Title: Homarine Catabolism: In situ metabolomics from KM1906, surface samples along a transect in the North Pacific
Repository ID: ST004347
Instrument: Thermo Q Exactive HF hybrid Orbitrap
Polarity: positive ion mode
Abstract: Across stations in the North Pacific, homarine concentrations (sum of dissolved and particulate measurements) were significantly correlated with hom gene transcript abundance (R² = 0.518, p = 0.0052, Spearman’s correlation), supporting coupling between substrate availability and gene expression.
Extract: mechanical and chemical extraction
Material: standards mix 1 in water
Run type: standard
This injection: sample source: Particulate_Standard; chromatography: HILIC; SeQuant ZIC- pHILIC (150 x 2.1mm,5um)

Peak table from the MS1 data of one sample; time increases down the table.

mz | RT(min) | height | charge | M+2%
115.965 | 8.87 | 2.2e4 | - | -
260.151 | 8.87 | 1.9e4 | - | -
216.095 | 8.89 | 3.8e4 | - | -
91.051 | 8.89 | 3.3e4 | - | -
120.056 | 8.89 | 3.1e4 | - | -
175.119 | 8.89 | 3.1e4 | - | -
123.056 | 8.89 | 2.9e4 | - | -
169.122 | 8.89 | 2.8e4 | - | -
87.064 | 8.89 | 2.7e4 | - | -
85.051 | 8.89 | 2.7e4 | - | -
152.057 | 8.89 | 2.6e4 | - | -
708.512 | 8.89 | 2.5e4 | - | -
183.102 | 8.89 | 2.3e4 | - | -
107.061 | 8.89 | 2.3e4 | - | -
93.070 | 8.89 | 2.2e4 | - | -
142.004 | 8.89 | 2.2e4 | - | -
382.130 | 8.90 | 4.0e4 | - | -
399.891 | 8.90 | 3.4e4 | - | -
202.144 | 8.90 | 3.2e4 | - | -
147.984 | 8.90 | 2.7e4 | - | -
186.185 | 8.90 | 2.3e4 | - | -
143.107 | 8.90 | 1.9e4 | - | -
111.067 | 8.92 | 2.9e4 | - | -
214.984 | 8.92 | 2.6e4 | - | -
219.048 | 8.93 | 5.1e4 | - | -
185.127 | 8.93 | 4.5e4 | - | -
101.060 | 8.93 | 3.4e4 | - | -
270.148 | 8.93 | 3.3e4 | - | -
208.935 | 8.93 | 3.2e4 | - | -
121.966 | 8.93 | 2.9e4 | - | -
138.055 | 8.95 | 9.0e4 | - | -
229.199 | 8.95 | 4.2e4 | - | -
205.086 | 8.95 | 3.3e4 | - | -
233.915 | 8.95 | 3.0e4 | - | -
115.087 | 8.95 | 2.7e4 | - | -
154.086 | 8.95 | 2.1e4 | - | -
164.136 | 8.96 | 3.1e4 | - | -
167.107 | 8.96 | 3.0e4 | - | -
146.092 | 8.96 | 3.0e4 | - | -
536.165 | 8.96 | 2.8e4 | - | -
160.035 | 8.98 | 5.4e4 | - | -
198.185 | 8.98 | 4.1e4 | - | -
66.035 | 8.98 | 4.1e4 | - | -
340.348 | 8.98 | 3.8e4 | - | -
227.301 | 8.99 | 5.5e4 | - | -
195.132 | 8.99 | 5.3e4 | - | -
68.050 | 8.99 | 4.5e4 | - | -
112.087 | 9.01 | 3.7e4 | - | -
108.081 | 9.01 | 3.7e4 | - | -
158.081 | 9.01 | 3.2e4 | - | -
147.113 | 9.03 | 4.8e4 | - | -
329.153 | 9.03 | 3.7e4 | - | -
213.093 | 9.03 | 3.6e4 | - | -
384.358 | 9.03 | 3.4e4 | - | -
198.149 | 9.03 | 3.3e4 | - | -
130.123 | 9.03 | 3.0e4 | - | -
124.022 | 9.03 | 3.0e4 | - | -
244.031 | 9.04 | 7.8e4 | - | -
204.009 | 9.04 | 7.4e4 | - | -
151.023 | 9.04 | 7.0e4 | - | -
343.154 | 9.04 | 6.5e4 | - | -
172.097 | 9.04 | 5.3e4 | - | -
188.450 | 9.04 | 4.3e4 | - | -
189.801 | 9.04 | 3.3e4 | - | -
115.747 | 9.04 | 3.2e4 | - | -
194.048 | 9.05 | 7.2e4 | - | -
150.027 | 9.05 | 6.3e4 | - | -
129.102 | 9.05 | 5.3e4 | - | -
327.159 | 9.05 | 4.2e4 | - | -
227.212 | 9.05 | 3.4e4 | - | -
172.062 | 9.05 | 3.3e4 | - | -
60.058 | 9.07 | 8.5e4 | - | -
167.053 | 9.07 | 7.2e4 | - | -
424.105 | 9.07 | 5.9e4 | - | -
184.181 | 9.07 | 4.0e4 | - | -
101.108 | 9.07 | 3.8e4 | - | -
376.152 | 9.08 | 9.6e4 | - | -
354.169 | 9.08 | 9.0e4 | - | -
244.118 | 9.08 | 5.1e4 | - | -
481.115 | 9.08 | 5.0e4 | - | -
98.061 | 9.08 | 4.6e4 | - | -
680.480 | 9.08 | 4.4e4 | - | -
387.035 | 9.08 | 4.3e4 | - | -
409.017 | 9.08 | 4.0e4 | - | -
111.081 | 9.08 | 3.6e4 | - | -
187.144 | 9.08 | 3.6e4 | - | -
209.154 | 9.08 | 3.5e4 | - | -
171.102 | 9.08 | 3.1e4 | - | -
88.051 | 9.08 | 3.1e4 | - | -
123.056 | 9.08 | 2.7e4 | - | -
148.043 | 9.08 | 2.6e4 | - | -
261.054 | 9.10 | 1.0e5 | - | -
424.121 | 9.10 | 8.9e4 | - | -
367.109 | 9.10 | 4.7e4 | - | -
518.068 | 9.10 | 4.7e4 | - | -
112.022 | 9.10 | 4.2e4 | - | -
125.096 | 9.10 | 4.1e4 | - | -
169.122 | 9.10 | 3.9e4 | - | -
144.077 | 9.10 | 3.4e4 | - | -
182.165 | 9.10 | 3.1e4 | - | -
114.067 | 9.10 | 2.9e4 | - | -
123.976 | 9.10 | 2.5e4 | - | -
267.101 | 9.12 | 9.6e4 | - | -
354.115 | 9.12 | 7.2e4 | - | -
347.013 | 9.12 | 5.0e4 | - | -
474.104 | 9.12 | 4.6e4 | - | -
250.010 | 9.12 | 2.8e4 | - | -
353.081 | 9.13 | 5.2e4 | - | -
195.122 | 9.13 | 4.7e4 | - | -
199.181 | 9.13 | 4.2e4 | - | -
202.144 | 9.13 | 3.5e4 | - | -
114.055 | 9.13 | 3.0e4 | - | -
420.332 | 9.13 | 2.7e4 | - | -
106.053 | 9.13 | 2.1e4 | - | -
311.062 | 9.14 | 9.6e4 | - | -
150.030 | 9.14 | 7.4e4 | - | -
243.207 | 9.14 | 2.6e4 | - | -
104.037 | 9.14 | 2.5e4 | - | -
140.107 | 9.14 | 2.3e4 | - | -
167.053 | 9.16 | 6.9e4 | - | -
375.004 | 9.16 | 4.9e4 | - | -
101.060 | 9.16 | 2.8e4 | - | -
89.060 | 9.16 | 2.7e4 | - | -
73.077 | 9.17 | 8.2e4 | - | -
287.050 | 9.17 | 7.7e4 | - | -
97.065 | 9.17 | 3.0e4 | - | -
181.122 | 9.17 | 2.6e4 | - | -
76.076 | 9.17 | 2.3e4 | - | -
431.385 | 9.19 | 4.3e4 | - | -
87.056 | 9.19 | 3.8e4 | - | -
216.095 | 9.19 | 3.8e4 | - | -
315.066 | 9.19 | 3.3e4 | - | -
167.093 | 9.19 | 3.3e4 | - | -
169.053 | 9.19 | 2.1e4 | - | -
60.058 | 9.21 | 7.8e4 | - | -
140.959 | 9.21 | 3.5e4 | - | -
270.148 | 9.21 | 2.3e4 | - | -
200.201 | 9.22 | 2.5e4 | - | -
172.152 | 9.22 | 2.2e4 | - | -
180.982 | 9.22 | 2.0e4 | - | -
123.056 | 9.22 | 1.9e4 | - | -
163.054 | 9.24 | 3.6e4 | - | -
164.136 | 9.24 | 2.7e4 | - | -
229.072 | 9.24 | 2.5e4 | - | -
199.054 | 9.24 | 2.4e4 | - | -
356.280 | 9.24 | 2.3e4 | - | -
205.127 | 9.24 | 2.2e4 | - | -
138.066 | 9.24 | 2.1e4 | - | -
226.107 | 9.25 | 3.6e4 | - | -
63.064 | 9.25 | 3.1e4 | - | -
198.149 | 9.25 | 2.6e4 | - | -
141.091 | 9.25 | 2.2e4 | - | -
151.112 | 9.25 | 2.1e4 | - | -
663.454 | 9.27 | 2.1e4 | - | -
304.248 | 9.27 | 1.9e4 | - | -
60.058 | 9.28 | 5.5e4 | - | -
93.045 | 9.28 | 3.1e4 | - | -
235.913 | 9.28 | 2.8e4 | - | -
73.065 | 9.28 | 2.3e4 | - | -
260.151 | 9.28 | 2.3e4 | - | -
216.067 | 9.30 | 2.0e4 | - | -
170.154 | 9.31 | 2.2e4 | - | -
185.117 | 9.33 | 2.1e4 | - | -
176.092 | 9.34 | 3.7e4 | - | -
216.095 | 9.34 | 3.7e4 | - | -
202.990 | 9.36 | 2.8e4 | - | -
392.096 | 9.36 | 2.6e4 | - | -
708.513 | 9.36 | 2.1e4 | - | -
362.959 | 9.37 | 2.6e4 | - | -
470.937 | 9.37 | 2.4e4 | - | -
552.872 | 9.37 | 2.1e4 | - | -
284.295 | 9.39 | 3.4e4 | - | -
123.117 | 9.39 | 2.3e4 | - | -
200.968 | 9.39 | 2.3e4 | - | -
352.909 | 9.39 | 2.0e4 | - | -
89.080 | 9.41 | 3.1e4 | - | -
154.086 | 9.41 | 2.3e4 | - | -
122.060 | 9.41 | 2.2e4 | - | -
425.267 | 9.41 | 2.2e4 | - | -
189.113 | 9.42 | 3.1e4 | - | -
233.915 | 9.42 | 2.8e4 | - | -
106.053 | 9.42 | 2.3e4 | - | -
475.893 | 9.42 | 2.0e4 | - | -
366.373 | 9.44 | 2.3e4 | - | -
284.982 | 9.44 | 1.9e4 | - | -
171.102 | 9.45 | 2.4e4 | - | -
140.107 | 9.45 | 2.2e4 | - | -
139.075 | 9.45 | 2.0e4 | - | -
242.223 | 9.47 | 2.9e4 | - | -
156.102 | 9.47 | 2.5e4 | - | -
128.071 | 9.47 | 2.5e4 | - | -
338.870 | 9.47 | 2.3e4 | - | -
153.077 | 9.47 | 2.2e4 | - | -
147.080 | 9.48 | 3.0e4 | - | -
164.971 | 9.48 | 2.4e4 | - | -
139.112 | 9.48 | 2.2e4 | - | -
60.058 | 9.50 | 5.3e4 | - | -
589.062 | 9.52 | 2.6e4 | - | -
145.097 | 9.52 | 2.3e4 | - | -
194.997 | 9.52 | 2.3e4 | - | -
106.052 | 9.52 | 2.1e4 | - | -
110.060 | 9.52 | 2.0e4 | - | -
144.928 | 9.53 | 2.8e4 | - | -
402.884 | 9.53 | 2.6e4 | - | -
239.149 | 9.53 | 2.0e4 | - | -
234.185 | 9.55 | 4.1e4 | - | -
430.096 | 9.55 | 3.4e4 | - | -
143.107 | 9.55 | 2.0e4 | - | -
224.100 | 9.55 | 1.9e4 | - | -
143.082 | 9.56 | 7.9e4 | - | -
423.085 | 9.56 | 5.1e4 | - | -
250.074 | 9.56 | 4.7e4 | - | -
578.206 | 9.56 | 3.1e4 | - | -
636.112 | 9.56 | 2.7e4 | - | -
214.180 | 9.56 | 2.6e4 | - | -
186.185 | 9.56 | 2.5e4 | - | -
549.092 | 9.56 | 2.4e4 | - | -
92.071 | 9.56 | 2.2e4 | - | -
121.101 | 9.56 | 2.2e4 | - | -
191.164 | 9.56 | 2.1e4 | - | -
148.112 | 9.56 | 2.1e4 | - | -
60.058 | 9.58 | 7.5e4 | - | -
391.137 | 9.58 | 2.7e4 | - | -
536.165 | 9.58 | 2.7e4 | - | -
89.035 | 9.58 | 2.4e4 | - | -
160.097 | 9.58 | 2.2e4 | - | -
152.057 | 9.58 | 2.0e4 | - | -
419.316 | 9.59 | 3.3e4 | - | -
300.885 | 9.59 | 3.0e4 | - | -
142.996 | 9.59 | 1.9e4 | - | -
88.022 | 9.61 | 1.0e5 | - | -
597.220 | 9.61 | 9.8e4 | - | -
463.107 | 9.61 | 7.3e4 | - | -
451.075 | 9.61 | 3.7e4 | - | -
611.044 | 9.61 | 3.3e4 | - | -
304.900 | 9.61 | 2.6e4 | - | -
134.027 | 9.61 | 2.3e4 | - | -
618.198 | 9.61 | 1.9e4 | - | -
635.110 | 9.63 | 1.0e5 | - | -
160.023 | 9.63 | 2.9e4 | - | -
230.916 | 9.63 | 2.7e4 | - | -
147.984 | 9.63 | 2.6e4 | - | -
304.248 | 9.63 | 2.5e4 | - | -
170.118 | 9.64 | 3.3e4 | - | -
141.983 | 9.64 | 2.7e4 | - | -
172.152 | 9.64 | 2.4e4 | - | -
582.839 | 9.64 | 2.1e4 | - | -
76.040 | 9.64 | 2.0e4 | - | -
340.348 | 9.66 | 3.4e4 | - | -
392.960 | 9.66 | 2.7e4 | - | -
105.068 | 9.66 | 2.3e4 | - | -
234.918 | 9.66 | 2.1e4 | - | -
598.215 | 9.67 | 3.7e4 | - | -
185.173 | 9.67 | 2.6e4 | - | -
155.107 | 9.67 | 2.5e4 | - | -
251.223 | 9.67 | 2.4e4 | - | -
123.055 | 9.67 | 2.3e4 | - | -
289.176 | 9.67 | 2.1e4 | - | -
399.109 | 9.69 | 3.4e4 | - | -
294.206 | 9.69 | 3.1e4 | - | -
142.004 | 9.69 | 2.7e4 | - | -
252.144 | 9.69 | 2.5e4 | - | -
174.994 | 9.69 | 2.5e4 | - | -
188.128 | 9.70 | 3.8e4 | - | -
395.920 | 9.70 | 3.1e4 | - | -
182.048 | 9.70 | 2.4e4 | - | -
84.056 | 9.70 | 2.2e4 | - | -
368.098 | 9.72 | 3.5e4 | - | -
397.916 | 9.73 | 3.7e4 | - | -
322.910 | 9.75 | 4.8e4 | - | -
100.040 | 9.75 | 4.6e4 | - | -
106.075 | 9.75 | 3.3e4 | - | -
316.285 | 9.75 | 2.8e4 | - | -
227.175 | 9.75 | 2.6e4 | - | -
103.039 | 9.76 | 5.7e4 | - | -
186.953 | 9.76 | 3.6e4 | - | -
161.578 | 9.76 | 3.5e4 | - | -
167.107 | 9.76 | 3.5e4 | - | -
88.051 | 9.76 | 3.4e4 | - | -
239.128 | 9.76 | 3.2e4 | - | -
162.650 | 9.76 | 2.9e4 | - | -
168.946 | 9.76 | 2.7e4 | - | -
115.095 | 9.78 | 7.0e4 | - | -
155.043 | 9.78 | 3.5e4 | - | -
396.395 | 9.78 | 3.2e4 | - | -
340.268 | 9.78 | 3.1e4 | - | -
96.056 | 9.78 | 2.1e4 | - | -
140.143 | 9.80 | 3.3e4 | - | -
175.119 | 9.81 | 4.8e4 | - | -
60.082 | 9.82 | 8.9e4 | - | -
294.952 | 9.82 | 6.6e4 | - | -
133.061 | 9.82 | 6.3e4 | - | -
236.113 | 9.82 | 6.1e4 | - | -
227.297 | 9.82 | 5.3e4 | - | -
98.985 | 9.82 | 4.3e4 | - | -
214.984 | 9.82 | 3.7e4 | - | -
391.961 | 9.84 | 8.8e4 | - | -
198.043 | 9.84 | 6.9e4 | - | -
193.095 | 9.84 | 5.3e4 | - | -
225.073 | 9.84 | 5.1e4 | - | -
103.956 | 9.84 | 4.0e4 | - | -
234.185 | 9.84 | 3.8e4 | - | -
227.212 | 9.84 | 3.5e4 | - | -
364.119 | 9.84 | 3.4e4 | - | -
106.052 | 9.84 | 2.0e4 | - | -
382.130 | 9.85 | 7.0e4 | - | -
478.865 | 9.85 | 6.4e4 | - | -
178.123 | 9.85 | 3.6e4 | - | -
108.081 | 9.85 | 3.2e4 | - | -
213.093 | 9.85 | 3.1e4 | - | -
105.068 | 9.85 | 3.1e4 | - | -
128.071 | 9.85 | 3.0e4 | - | -
181.033 | 9.87 | 1.0e5 | - | -
474.894 | 9.87 | 7.4e4 | - | -
316.188 | 9.87 | 5.1e4 | - | -
680.481 | 9.87 | 4.4e4 | - | -
344.056 | 9.87 | 4.4e4 | - | -
146.024 | 9.87 | 4.3e4 | - | -
266.100 | 9.87 | 3.8e4 | - | -
203.139 | 9.87 | 3.0e4 | - | -
189.113 | 9.88 | 3.1e4 | - | -
75.064 | 9.88 | 2.8e4 | - | -
292.014 | 9.90 | 7.2e4 | - | -
198.185 | 9.90 | 4.3e4 | - | -
370.046 | 9.90 | 4.1e4 | - | -
191.111 | 9.90 | 3.8e4 | - | -
145.660 | 9.91 | 8.6e4 | - | -
146.577 | 9.91 | 7.9e4 | - | -
185.127 | 9.91 | 5.2e4 | - | -
227.296 | 9.91 | 4.9e4 | - | -
469.939 | 9.91 | 4.4e4 | - | -
224.997 | 9.93 | 4.8e4 | - | -
431.384 | 9.93 | 3.6e4 | - | -
356.881 | 9.95 | 5.2e4 | - | -
88.051 | 9.95 | 3.7e4 | - | -
211.169 | 9.95 | 2.8e4 | - | -
66.035 | 9.95 | 2.3e4 | - | -
97.017 | 9.96 | 9.5e4 | - | -
235.081 | 9.96 | 6.1e4 | - | -
97.065 | 9.98 | 3.2e4 | - | -
289.249 | 9.98 | 2.9e4 | - | -
390.964 | 9.98 | 2.2e4 | - | -
419.316 | 9.99 | 4.2e4 | - | -
395.920 | 9.99 | 3.4e4 | - | -
155.107 | 9.99 | 2.9e4 | - | -
157.122 | 9.99 | 1.9e4 | - | -
106.050 | 9.99 | 1.9e4 | - | -
89.108 | 10.01 | 9.4e4 | - | -
261.121 | 10.01 | 8.5e4 | - | -
126.055 | 10.01 | 7.0e4 | - | -
425.267 | 10.01 | 2.7e4 | - | -
335.978 | 10.01 | 2.2e4 | - | -
185.117 | 10.01 | 2.2e4 | - | -
398.913 | 10.01 | 1.9e4 | - | -
338.870 | 10.02 | 2.7e4 | - | -
245.194 | 10.02 | 2.7e4 | - | -
193.159 | 10.02 | 1.9e4 | - | -
188.128 | 10.04 | 3.3e4 | - | -
226.107 | 10.04 | 2.9e4 | - | -
227.175 | 10.04 | 2.5e4 | - | -
582.839 | 10.04 | 2.3e4 | - | -
160.133 | 10.05 | 3.3e4 | - | -
170.118 | 10.05 | 3.2e4 | - | -
360.150 | 10.05 | 2.8e4 | - | -
340.268 | 10.05 | 2.8e4 | - | -
327.078 | 10.05 | 2.5e4 | - | -
224.100 | 10.05 | 2.2e4 | - | -
460.855 | 10.05 | 2.1e4 | - | -
139.027 | 10.05 | 2.1e4 | - | -
213.093 | 10.05 | 2.0e4 | - | -
60.058 | 10.07 | 7.6e4 | - | -
165.058 | 10.07 | 4.4e4 | - | -
121.101 | 10.07 | 2.1e4 | - | -
216.160 | 10.07 | 2.0e4 | - | -
479.865 | 10.07 | 2.0e4 | - | -
176.139 | 10.08 | 6.4e4 | - | -
130.967 | 10.08 | 2.9e4 | - | -
85.077 | 10.08 | 2.8e4 | - | -
130.123 | 10.08 | 2.7e4 | - | -
125.096 | 10.08 | 2.5e4 | - | -
115.087 | 10.08 | 2.2e4 | - | -
429.093 | 10.08 | 1.9e4 | - | -
382.877 | 10.10 | 6.7e4 | - | -
399.891 | 10.10 | 5.2e4 | - | -
552.871 | 10.10 | 4.1e4 | - | -
153.127 | 10.10 | 2.0e4 | - | -
144.138 | 10.11 | 3.3e4 | - | -
366.373 | 10.11 | 3.0e4 | - | -
123.117 | 10.11 | 2.4e4 | - | -
80.948 | 10.11 | 2.3e4 | - | -
249.185 | 10.11 | 2.3e4 | - | -
246.243 | 10.11 | 1.9e4 | - | -
205.068 | 10.13 | 2.8e4 | - | -
215.164 | 10.13 | 2.2e4 | - | -
122.060 | 10.13 | 2.1e4 | - | -
391.174 | 10.14 | 6.6e4 | - | -
381.148 | 10.14 | 5.5e4 | - | -
97.029 | 10.14 | 5.0e4 | - | -
401.887 | 10.14 | 4.4e4 | - | -
218.043 | 10.14 | 3.1e4 | - | -
